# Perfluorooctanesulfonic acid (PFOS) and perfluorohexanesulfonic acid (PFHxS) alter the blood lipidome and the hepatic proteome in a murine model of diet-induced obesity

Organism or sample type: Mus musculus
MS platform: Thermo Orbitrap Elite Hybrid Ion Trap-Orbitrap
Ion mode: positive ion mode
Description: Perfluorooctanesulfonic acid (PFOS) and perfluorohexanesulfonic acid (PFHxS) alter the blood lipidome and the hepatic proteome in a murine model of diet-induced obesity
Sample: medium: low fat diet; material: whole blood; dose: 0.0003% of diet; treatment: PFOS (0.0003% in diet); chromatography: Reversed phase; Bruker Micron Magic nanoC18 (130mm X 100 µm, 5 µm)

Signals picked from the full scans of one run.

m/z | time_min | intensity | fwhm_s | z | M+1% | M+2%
439.125 | 1.96 | 6.3e5 | 42 | - | - | -
516.302 | 1.96 | 5.9e5 | 54 | - | - | -
625.246 | 1.96 | 5.8e5 | 39 | - | - | -
393.286 | 1.96 | 5.7e5 | 25 | - | - | -
490.054 | 1.96 | 5.6e5 | 100 | - | - | -
564.358 | 1.96 | 5.6e5 | 49 | - | - | -
649.162 | 1.96 | 5.4e5 | 84 | - | - | -
520.333 | 1.96 | 4.9e5 | 55 | - | - | -
1204.311 | 1.96 | 4.7e5 | 48 | 1 | 107 | 101
513.144 | 1.96 | 4.7e5 | 24 | - | - | -
586.834 | 1.96 | 4.3e5 | 55 | - | - | -
790.247 | 1.96 | 3.5e5 | 30 | - | - | -
633.150 | 2.00 | 3.6e7 | 100 | 1 | 46 | -
628.195 | 2.00 | 7.5e6 | 45 | 1 | 45 | 27
647.165 | 2.00 | 1.6e6 | 79 | - | - | -
539.210 | 2.00 | 1.2e6 | 39 | - | - | -
619.098 | 2.00 | 1.0e6 | 33 | 1 | 40 | -
703.424 | 2.00 | 9.6e5 | 15 | - | - | -
786.520 | 2.00 | 9.2e5 | 15 | - | - | -
642.210 | 2.00 | 8.7e5 | 42 | 1 | 45 | -
515.123 | 2.00 | 6.9e5 | 45 | - | - | -
736.432 | 2.00 | 5.9e5 | 61 | - | - | -
768.587 | 2.00 | 5.3e5 | 111 | - | - | -
864.266 | 2.00 | 4.9e5 | 30 | - | - | -
874.572 | 2.00 | 4.4e5 | 15 | - | - | -
652.873 | 2.00 | 4.4e5 | 61 | - | - | -
589.142 | 2.00 | 4.3e5 | 22 | - | - | -
476.307 | 2.00 | 4.3e5 | 22 | - | - | -
943.240 | 2.00 | 3.4e5 | 57 | - | - | -
709.148 | 2.05 | 5.7e6 | 18 | 1 | 49 | 36
568.191 | 2.05 | 3.9e6 | 28 | 1 | 36 | 25
529.139 | 2.05 | 1.7e6 | 36 | 1 | 29 | -
593.157 | 2.05 | 1.5e6 | 103 | 1 | 50 | 34
747.450 | 2.05 | 1.2e6 | 15 | - | - | -
791.475 | 2.05 | 9.9e5 | 15 | - | - | -
692.406 | 2.05 | 9.0e5 | 55 | - | - | -
742.494 | 2.05 | 8.5e5 | 15 | - | - | -
830.547 | 2.05 | 7.9e5 | 15 | - | - | -
835.502 | 2.05 | 7.7e5 | 15 | - | - | -
659.397 | 2.05 | 6.9e5 | 15 | - | - | -
698.468 | 2.05 | 6.2e5 | 15 | - | - | -
704.192 | 2.05 | 6.1e5 | 15 | - | - | -
418.995 | 2.05 | 4.4e5 | 34 | - | - | -
669.156 | 2.05 | 4.4e5 | 16 | - | - | -
431.068 | 2.05 | 4.3e5 | 24 | - | - | -
543.301 | 2.05 | 4.1e5 | 29 | - | - | -
491.052 | 2.05 | 3.6e5 | 22 | - | - | -
573.147 | 2.09 | 1.2e7 | 30 | 1 | 35 | 22
584.127 | 2.09 | 6.6e6 | 16 | 2 | 107 | -
621.136 | 2.09 | 3.9e6 | 13 | 2 | 118 | -
636.147 | 2.09 | 3.4e6 | 100 | - | - | -
547.118 | 2.09 | 2.7e6 | 16 | 2 | 104 | -
575.096 | 2.09 | 2.2e6 | 20 | - | - | -
658.146 | 2.09 | 2.1e6 | 13 | 2 | 112 | -
604.354 | 2.09 | 1.1e6 | 58 | - | - | -
473.099 | 2.09 | 1.0e6 | 16 | 2 | 70 | -
648.380 | 2.09 | 9.4e5 | 68 | 1 | 31 | -
560.327 | 2.09 | 8.0e5 | 16 | - | - | -
630.151 | 2.09 | 6.3e5 | 16 | 2 | 104 | -
695.155 | 2.09 | 5.1e5 | 13 | 2 | 97 | -
637.305 | 2.09 | 5.0e5 | 19 | - | - | -
608.385 | 2.09 | 4.1e5 | 49 | - | - | -
503.591 | 2.09 | 4.0e5 | 16 | - | - | -
564.821 | 2.09 | 3.0e5 | 22 | - | - | -
467.102 | 2.15 | 1.7e6 | 25 | 1 | 27 | 26
391.065 | 2.15 | 1.7e6 | 16 | 2 | 45 | -
436.089 | 2.15 | 1.7e6 | 16 | 2 | 80 | -
510.108 | 2.15 | 1.5e6 | 16 | 2 | 92 | -
427.084 | 2.15 | 1.2e6 | 16 | 2 | 75 | -
660.144 | 2.15 | 1.1e6 | 13 | 2 | 54 | -
502.593 | 2.15 | 7.2e5 | 16 | 2 | 54 | -
649.115 | 2.15 | 6.5e5 | 16 | - | - | -
502.093 | 2.15 | 6.4e5 | 16 | - | - | -
462.147 | 2.15 | 6.1e5 | 19 | - | - | -
668.160 | 2.15 | 4.6e5 | 14 | - | - | -
649.145 | 2.20 | 1.8e6 | 22 | 1 | 48 | -
501.078 | 2.20 | 1.1e6 | 20 | - | - | -
399.080 | 2.20 | 6.6e5 | 16 | - | - | -
621.103 | 2.20 | 6.4e5 | 16 | - | - | -
427.059 | 2.20 | 5.2e5 | 20 | - | - | -
603.158 | 2.20 | 4.4e5 | 18 | - | - | -
587.327 | 2.20 | 4.1e5 | 14 | - | - | -
362.070 | 2.20 | 4.0e5 | 18 | - | - | -
469.135 | 2.20 | 2.7e5 | 14 | - | - | -
478.329 | 2.20 | 2.6e5 | 17 | - | - | -
469.081 | 2.26 | 7.5e5 | 39 | - | - | -
395.099 | 2.39 | 1.2e5 | 15 | - | - | -
410.179 | 2.43 | 1.8e5 | 19 | - | - | -
351.091 | 2.43 | 1.1e5 | 11 | - | - | -
455.249 | 2.43 | 7.4e4 | 11 | - | - | -
389.178 | 2.43 | 6.5e4 | 24 | - | - | -
404.202 | 2.43 | 6.4e4 | 15 | - | - | -
448.228 | 2.43 | 5.3e4 | 11 | - | - | -
381.188 | 2.43 | 4.4e4 | 20 | - | - | -
459.280 | 2.43 | 3.9e4 | 11 | - | - | -
415.253 | 2.43 | 3.7e4 | 11 | - | - | -
405.225 | 2.43 | 3.7e4 | 15 | - | - | -
365.193 | 2.43 | 3.4e4 | 20 | - | - | -
411.222 | 2.43 | 3.2e4 | 15 | - | - | -
434.208 | 2.43 | 3.1e4 | 15 | - | - | -
365.106 | 2.50 | 9.3e4 | 33 | - | - | -
382.188 | 2.50 | 5.7e4 | 15 | - | - | -
360.175 | 2.50 | 4.3e4 | 13 | - | - | -
393.083 | 2.71 | 9.4e4 | 36 | 1 | 15 | 12
393.298 | 2.79 | 7.1e4 | 29 | 1 | 18 | -
850.250 | 2.99 | 6.2e4 | 14 | 1 | 73 | 55
855.205 | 2.99 | 3.1e4 | 16 | 1 | 72 | 51
462.147 | 3.06 | 3.9e4 | 25 | 1 | 23 | 16
519.139 | 3.20 | 9.5e4 | 1362 | 1 | 38 | 22
815.214 | 3.20 | 7.6e4 | 19 | 1 | 71 | 53
610.184 | 4.34 | 3.4e4 | 161 | 1 | 45 | -
536.165 | 4.45 | 7.2e4 | 161 | - | - | -
850.251 | 4.89 | 5.7e4 | 10 | 1 | 72 | 56
815.214 | 5.31 | 3.2e4 | 35 | 1 | 75 | 56
446.120 | 11.84 | 8.2e4 | 945 | - | - | -
447.117 | 12.05 | 5.4e4 | 1310 | - | - | -
462.147 | 13.21 | 5.5e4 | 509 | 1 | 24 | -
433.204 | 18.42 | 8.1e4 | 12 | 1 | 16 | 2
393.210 | 18.59 | 5.1e4 | 10 | 1 | 16 | -
472.275 | 19.32 | 4.0e4 | 14 | 1 | 19 | 3
477.231 | 19.35 | 1.8e5 | 14 | 1 | 21 | 3
455.249 | 19.35 | 4.6e4 | 14 | 1 | 21 | 3
437.236 | 19.48 | 1.1e5 | 8 | 1 | 18 | 2
432.280 | 19.48 | 6.1e4 | 8 | 1 | 16 | 2
415.254 | 19.48 | 3.8e4 | 8 | 1 | 15 | 2
610.184 | 20.05 | 5.9e4 | 429 | 1 | 45 | -
521.257 | 20.14 | 3.0e5 | 17 | 1 | 24 | 4
516.302 | 20.14 | 1.3e5 | 17 | 1 | 23 | 4
499.275 | 20.14 | 1.1e5 | 17 | 1 | 23 | 3
481.262 | 20.28 | 1.2e5 | 10 | 1 | 20 | 3
476.306 | 20.28 | 1.1e5 | 10 | 1 | 21 | 2
459.280 | 20.28 | 5.4e4 | 10 | 1 | 20 | 3
521.257 | 20.82 | 3.1e4 | 13 | 1 | 23 | -
565.283 | 20.86 | 4.3e5 | 11 | 1 | 26 | 5
560.328 | 20.86 | 2.7e5 | 13 | 1 | 26 | 4
543.301 | 20.86 | 2.1e5 | 13 | 1 | 26 | 4
520.333 | 21.02 | 1.3e5 | 10 | 1 | 22 | 4
525.288 | 21.02 | 1.2e5 | 10 | 1 | 22 | 3
503.306 | 21.02 | 7.1e4 | 10 | 1 | 20 | 4
565.283 | 21.43 | 3.8e4 | 22 | 1 | 26 | 4
604.354 | 21.51 | 3.9e5 | 19 | 1 | 29 | 6
609.309 | 21.51 | 3.5e5 | 19 | 1 | 29 | 6
587.327 | 21.51 | 2.5e5 | 16 | 1 | 29 | 5
564.359 | 21.61 | 1.8e5 | 14 | 1 | 26 | 4
569.314 | 21.61 | 1.3e5 | 14 | 1 | 24 | 4
547.332 | 21.61 | 8.6e4 | 14 | 1 | 22 | 5
648.380 | 22.07 | 3.6e5 | 14 | 1 | 32 | 6
653.335 | 22.07 | 2.3e5 | 14 | 1 | 31 | 6
631.353 | 22.07 | 1.9e5 | 14 | 1 | 31 | 6
604.354 | 22.13 | 4.2e4 | 17 | - | - | -
608.385 | 22.21 | 1.6e5 | 14 | 1 | 28 | 5
613.340 | 22.21 | 7.9e4 | 14 | 1 | 26 | 5
591.359 | 22.21 | 7.3e4 | 14 | 1 | 26 | 4
536.165 | 22.25 | 1.0e5 | 947 | 1 | 38 | -
692.406 | 22.59 | 2.5e5 | 17 | 1 | 32 | 6
697.361 | 22.59 | 1.4e5 | 17 | 1 | 31 | 7
675.380 | 22.59 | 1.0e5 | 17 | 1 | 34 | 7
360.176 | 22.63 | 3.3e4 | 17 | 2 | 33 | -
652.411 | 22.76 | 7.9e4 | 15 | 1 | 29 | 5
635.385 | 22.76 | 3.1e4 | 15 | 1 | 31 | -
736.432 | 23.06 | 1.2e5 | 16 | 1 | 33 | 8
741.387 | 23.06 | 6.0e4 | 12 | 1 | 31 | 8
382.189 | 23.06 | 3.4e4 | 12 | 2 | 33 | -
719.406 | 23.11 | 4.7e4 | 16 | 1 | 34 | 7
696.437 | 23.26 | 4.0e4 | 13 | 1 | 30 | -
780.458 | 23.52 | 5.5e4 | 17 | 1 | 35 | 9
404.202 | 23.52 | 4.2e4 | 17 | 2 | 34 | -
479.278 | 23.60 | 3.9e4 | 22 | 2 | 48 | -
501.260 | 23.60 | 3.0e4 | 22 | 2 | 45 | -
501.291 | 23.89 | 6.9e4 | 22 | 2 | 49 | -
509.804 | 23.89 | 5.5e4 | 22 | 2 | 51 | -
523.273 | 23.89 | 4.9e4 | 26 | 2 | 46 | -
512.282 | 23.89 | 3.3e4 | 22 | 2 | 40 | -
520.795 | 23.89 | 3.2e4 | 22 | 2 | 49 | -
426.215 | 23.96 | 4.2e4 | 18 | 2 | 32 | -
412.746 | 23.96 | 3.9e4 | 18 | 2 | 38 | -
404.233 | 23.96 | 3.2e4 | 18 | 2 | 38 | -
545.286 | 24.22 | 6.6e4 | 26 | 2 | 48 | -
542.808 | 24.22 | 5.7e4 | 17 | 2 | 49 | -
534.295 | 24.22 | 4.8e4 | 21 | 2 | 50 | -
523.304 | 24.27 | 1.1e5 | 21 | 2 | 52 | -
531.817 | 24.27 | 8.4e4 | 17 | 2 | 51 | -
540.330 | 24.27 | 4.4e4 | 17 | 2 | 51 | -
434.759 | 24.32 | 3.1e4 | 15 | 2 | 35 | -
545.317 | 24.55 | 1.6e5 | 18 | 2 | 54 | -
553.830 | 24.55 | 1.2e5 | 18 | 2 | 52 | -
567.299 | 24.55 | 9.4e4 | 18 | 2 | 55 | -
564.821 | 24.55 | 8.8e4 | 18 | 2 | 55 | -
556.308 | 24.55 | 7.4e4 | 18 | 2 | 54 | -
562.344 | 24.55 | 6.6e4 | 18 | 2 | 55 | -
584.357 | 24.77 | 9.8e4 | 21 | 2 | 56 | -
567.330 | 24.85 | 1.9e5 | 21 | 2 | 56 | -
575.843 | 24.85 | 1.6e5 | 21 | 2 | 58 | -
586.834 | 24.85 | 1.2e5 | 21 | 2 | 55 | -
589.312 | 24.85 | 9.9e4 | 21 | 2 | 56 | -
578.321 | 24.85 | 9.5e4 | 21 | 2 | 55 | -
589.343 | 25.12 | 2.3e5 | 20 | 2 | 57 | -
597.857 | 25.12 | 1.7e5 | 20 | 2 | 57 | -
608.847 | 25.12 | 1.1e5 | 20 | 2 | 59 | -
600.334 | 25.12 | 1.0e5 | 20 | 2 | 57 | -
